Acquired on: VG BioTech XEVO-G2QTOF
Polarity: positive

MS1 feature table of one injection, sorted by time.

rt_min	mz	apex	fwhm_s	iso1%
3.97	599.217	1.9e3	3	-
3.97	201.162	6.7e2	2	-
3.97	167.070	9.2e2	3	-
3.98	201.165	7.8e2	3	24
3.98	625.379	7.7e2	2	39
3.98	519.259	6.5e2	1	-
3.99	252.087	9.5e2	3	-
3.99	303.045	7.9e2	2	-
3.99	503.183	5.4e2	2	-
3.99	135.080	8.7e2	3	-
4.00	344.149	1.7e3	3	-
4.00	201.164	8.8e2	2	-
4.00	219.174	9.2e2	10	-
4.00	625.372	6.1e2	1	-
4.02	375.191	5.4e2	1	-
4.02	169.082	5.3e2	1	-
4.02	606.280	5.2e2	2	32
4.03	688.250	5.5e2	1	-
4.03	688.271	6.3e2	1	33
4.03	441.294	7.2e2	1	-
4.03	225.149	5.9e2	3	-
4.04	459.308	8.9e2	2	-
4.04	375.185	9.8e2	3	-
4.05	177.055	1.1e3	4	-
4.05	158.003	5.3e2	3	-
4.05	752.327	7.9e2	1	-
4.05	608.298	7.6e2	1	-
4.05	111.019	5.8e2	2	-
4.05	182.188	6.3e2	1	-
4.05	219.177	9.8e2	1	-
4.06	201.163	8.9e2	3	-
4.07	752.328	7.0e2	1	-
4.07	608.284	5.7e2	1	-
4.07	175.149	6.3e2	2	-
4.07	145.049	6.0e2	3	-
4.07	127.038	5.5e2	2	-
4.07	459.346	5.8e2	3	-
4.08	303.050	1.9e3	2	16
4.08	253.194	9.2e2	3	29
4.08	465.105	9.8e2	3	-
4.08	771.449	6.2e2	1	-
4.08	468.228	5.3e2	2	-
4.08	396.336	1.2e3	3	-
4.08	950.515	5.9e2	1	-
4.08	735.433	5.5e2	3	29
4.08	371.207	8.4e2	2	-
4.08	771.461	6.6e2	1	-
4.08	754.446	1.6e3	3	-
4.08	556.376	1.5e3	1	-
4.08	503.252	1.3e3	3	28
4.09	1095.562	5.3e2	1	-
4.09	916.472	5.1e2	1	-
4.09	575.395	1.3e3	2	-
4.09	950.535	8.6e2	1	57
4.09	293.227	7.7e2	1	23
4.09	394.320	7.5e2	3	-
4.09	608.277	6.0e2	1	-
4.09	269.188	5.5e2	1	-
4.09	574.381	1.5e3	2	-
4.09	325.112	1.2e3	3	-
4.09	557.383	1.1e3	3	-
4.09	123.116	1.0e3	2	-
4.09	971.456	9.0e2	2	-
4.09	537.354	6.8e2	1	-
4.09	209.155	6.3e2	1	-
4.09	227.185	5.3e2	2	-
4.09	754.336	1.2e3	3	71
4.09	301.182	7.4e2	2	-
4.09	574.376	1.1e3	1	31
4.09	375.188	6.4e2	3	-
4.09	933.522	1.3e3	1	-
4.09	271.205	1.3e3	3	-
4.10	771.453	7.4e2	1	-
4.10	293.223	6.3e2	1	-
4.10	537.364	6.1e2	2	-
4.10	378.324	1.7e3	3	-
4.10	467.229	9.0e2	1	-
4.10	347.258	1.2e3	3	-
4.10	463.328	8.7e2	3	20
4.10	314.138	7.9e2	2	-
4.10	971.478	5.6e2	1	62
4.10	375.176	5.2e2	1	-
4.10	754.453	1.1e3	1	-
4.11	755.342	1.1e3	1	-
4.11	330.247	8.2e2	1	16
4.11	201.161	5.4e2	1	-
4.11	503.243	5.2e2	1	-
4.11	414.351	8.5e2	1	-
4.11	971.453	6.3e2	1	-
4.11	467.239	5.2e2	2	-
4.11	575.391	6.2e2	1	-
4.11	253.191	5.7e2	0	-
4.11	574.393	8.9e2	2	-
4.12	375.184	6.4e2	1	-
4.12	450.108	5.6e2	2	-
4.12	608.292	1.4e3	2	-
4.12	754.437	6.7e2	1	-
4.13	753.317	8.8e2	1	-
4.13	573.371	8.8e2	1	-
4.13	590.271	8.1e2	1	-
4.13	177.053	7.9e2	2	-
4.14	592.297	7.3e2	3	-
4.14	314.143	6.4e2	1	-
4.14	467.229	9.8e2	1	-
4.15	590.278	9.4e2	3	-
4.15	314.139	1.1e3	1	17
4.15	625.287	9.4e2	3	-
4.15	203.179	6.8e2	2	-
4.15	422.201	6.1e2	1	-
4.16	219.176	1.1e3	5	-
4.16	158.001	5.3e2	3	-
4.16	625.299	5.9e2	2	-
4.16	175.148	7.5e2	3	-
4.16	158.961	9.2e2	5	-
4.16	201.167	7.1e2	2	-
4.16	422.198	5.1e2	0	-
4.17	201.160	7.0e2	2	-
4.19	433.118	1.1e3	2	-
4.19	565.213	9.1e2	2	-
4.19	588.275	6.1e2	3	-
4.19	588.261	5.4e2	2	-
4.20	506.207	8.0e2	1	-
4.20	503.258	7.3e2	1	-
4.20	423.293	6.2e2	1	-
4.20	433.113	1.1e3	3	-
4.20	659.318	5.4e2	1	-
4.20	158.004	5.4e2	2	-
4.20	459.305	1.6e3	2	29
4.21	621.351	1.8e3	3	29
4.21	606.279	1.2e3	0	-
4.21	714.294	5.3e2	1	-
4.21	638.385	7.1e2	1	-
4.21	659.298	9.1e2	1	-
4.21	666.408	8.3e2	2	-
4.21	289.066	5.1e2	1	-
4.21	451.113	8.8e2	2	-
4.22	565.211	5.8e2	1	-
4.22	201.162	6.3e2	3	-
4.22	288.064	1.1e3	1	-
4.22	177.054	7.0e2	4	-
4.22	597.155	5.5e2	1	-
4.22	609.287	9.8e2	1	-
4.22	459.310	5.1e2	1	-
4.23	442.257	1.2e3	1	-
4.23	625.163	9.1e2	1	-
4.23	459.289	6.2e2	1	-
4.23	97.028	6.9e2	1	-
4.23	133.049	6.2e2	2	-
4.23	317.062	8.3e2	1	-
4.23	127.038	7.1e2	4	-
4.23	397.205	6.4e2	2	-
4.23	597.189	6.1e2	1	-
4.24	259.082	1.0e3	2	13
4.24	265.095	5.3e2	1	-
4.24	625.177	1.7e3	3	31
4.24	436.160	5.2e2	1	-
4.24	625.185	1.2e3	1	-
4.24	145.049	9.6e2	3	-
4.24	317.066	8.1e2	3	-
4.24	597.199	6.1e2	1	30
4.24	479.123	5.4e2	2	-
4.24	163.059	9.7e2	2	-
4.24	265.165	7.3e2	2	-
4.24	459.300	1.0e3	2	-
4.24	622.275	7.0e2	1	-
4.24	185.079	5.9e2	1	-
4.25	450.108	8.4e2	1	-
4.25	590.282	9.0e2	2	37
4.25	593.294	5.8e2	1	-
4.25	381.138	5.3e2	1	-
4.25	626.186	5.1e2	1	-
4.25	441.296	9.2e2	1	-
4.25	1006.505	6.3e2	1	36
4.25	423.294	5.9e2	1	-
4.25	625.198	5.3e2	1	-
4.26	625.168	1.0e3	1	-
4.26	621.364	9.2e2	2	33
4.26	603.356	7.7e2	1	38
4.26	585.226	5.6e2	1	-
4.26	654.260	6.5e2	1	-
4.26	423.288	5.5e2	1	-
4.26	327.233	5.4e2	2	-
4.26	609.293	7.8e2	1	-
4.26	590.274	6.2e2	2	-
4.27	463.326	1.0e3	5	31
4.27	603.368	7.3e2	1	-
4.27	622.267	6.0e2	2	-
4.27	502.164	9.3e2	1	31
4.27	423.283	5.2e2	1	-
4.27	603.354	9.5e2	1	-
4.27	186.084	6.3e2	3	-
4.27	610.301	5.4e2	1	-
4.27	441.311	5.3e2	1	-
4.28	441.294	7.8e2	1	-
4.28	373.223	7.6e2	0	-
4.28	654.253	5.4e2	1	55
4.28	505.265	8.9e2	2	-
4.28	485.256	6.6e2	2	-
4.28	606.284	5.9e2	1	-
4.29	287.127	7.0e2	2	-
